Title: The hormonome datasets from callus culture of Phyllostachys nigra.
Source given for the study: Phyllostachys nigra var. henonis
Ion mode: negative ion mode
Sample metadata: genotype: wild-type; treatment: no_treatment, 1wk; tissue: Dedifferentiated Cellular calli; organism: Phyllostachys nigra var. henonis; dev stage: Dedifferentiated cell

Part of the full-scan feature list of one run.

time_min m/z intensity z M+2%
6.80 289.149 1.9e3 - -
6.82 289.049 1.9e3 - -
6.82 291.196 1.2e3 - -
6.87 291.135 5.5e3 - -
6.89 291.160 2.6e3 - -
6.91 289.130 1.9e5 - -
6.91 291.096 7.8e5 - -
6.98 291.145 1.6e5 - -
6.99 289.104 7.6e3 - -
7.01 289.032 1.7e3 - -
7.03 291.159 1.4e3 - -
7.05 289.049 2.8e3 - -
7.07 291.171 1.4e4 - -
7.07 291.072 4.6e3 - -
7.07 290.988 1.7e3 - -
7.08 289.166 7.8e5 - -
7.10 291.008 1.1e3 - -
7.11 291.195 1.9e3 - -
7.13 289.092 6.8e5 - -
7.16 291.124 1.7e3 - -
7.17 291.136 6.0e3 - -
7.18 289.049 2.1e3 - -
7.20 291.091 3.8e4 - -
7.21 289.084 1.4e4 - -
7.25 291.145 2.9e5 - -
7.25 291.181 6.4e4 - -
7.25 289.012 7.8e3 - -
7.27 291.162 2.7e3 - -
7.29 289.166 1.3e6 - -
7.29 289.130 2.3e5 - -
7.29 291.171 2.0e4 - -
7.33 291.065 4.1e3 - -
7.33 291.051 3.8e3 - -
7.33 289.068 5.2e3 - -
7.33 289.102 1.8e3 - -
7.35 291.125 1.8e3 - -
7.37 289.083 2.4e4 - -
7.38 291.091 6.0e4 - -
7.40 289.062 9.1e3 - -
7.41 289.120 1.4e4 - -
7.42 291.099 5.1e4 - -
7.44 289.072 4.7e3 - -
7.46 290.988 1.7e3 - -
7.54 141.049 1.5e3 - -
7.57 137.044 1.6e4 - -
7.57 137.051 3.5e3 - -
7.58 137.049 5.1e3 - -
7.58 141.092 1.3e4 - -
7.58 141.050 2.7e3 - -
7.58 137.036 2.9e3 - -
7.59 141.056 1.9e4 - -
7.59 137.061 2.0e3 - -
7.64 140.986 4.2e4 - -
7.68 137.020 1.0e4 - -
7.69 141.017 4.5e4 - -
7.69 136.991 1.9e3 - -
7.69 137.004 1.6e3 - -
7.72 137.044 2.8e3 - -
7.77 137.097 1.2e3 - -
7.78 140.986 3.9e4 - -
7.78 137.036 3.8e3 - -
7.78 136.991 2.0e3 - -
7.86 137.029 2.7e3 - -
7.91 137.061 3.4e3 - -
7.91 137.036 2.8e3 - -
7.92 140.986 4.0e4 - -
7.98 136.974 1.5e3 - -
8.00 140.986 3.8e4 - -
8.02 136.991 2.3e3 - -
8.02 141.043 5.5e3 - -
8.04 137.097 6.2e2 - -
8.05 137.061 4.3e3 - -
8.05 137.036 2.5e3 - -
8.05 136.999 1.4e3 - -
8.06 141.050 1.1e6 - -
8.08 137.019 1.0e3 - -
8.09 141.044 4.7e3 - -
8.10 137.036 3.5e3 - -
8.10 137.029 1.3e3 - -
8.13 137.024 2.6e5 - -
8.15 140.986 3.7e4 - -
8.19 141.092 1.7e4 - -
8.20 137.030 1.2e3 - -
8.22 140.986 4.7e4 - -
8.23 137.044 1.7e3 - -
8.27 137.061 3.5e3 - -
8.27 137.036 2.9e3 - -
8.27 137.097 1.7e3 - -
8.37 140.994 7.0e2 - -
8.41 141.019 1.7e4 - -
8.42 140.986 4.1e4 - -
8.42 136.991 1.8e3 - -
8.49 137.049 2.3e3 - -
8.52 140.994 5.5e2 - -
8.52 137.052 1.5e3 - -
8.56 140.986 4.7e4 - -
8.56 141.056 9.9e3 - -
8.57 141.050 8.0e3 - -
8.58 137.036 2.7e3 - -
8.59 137.004 1.3e3 - -
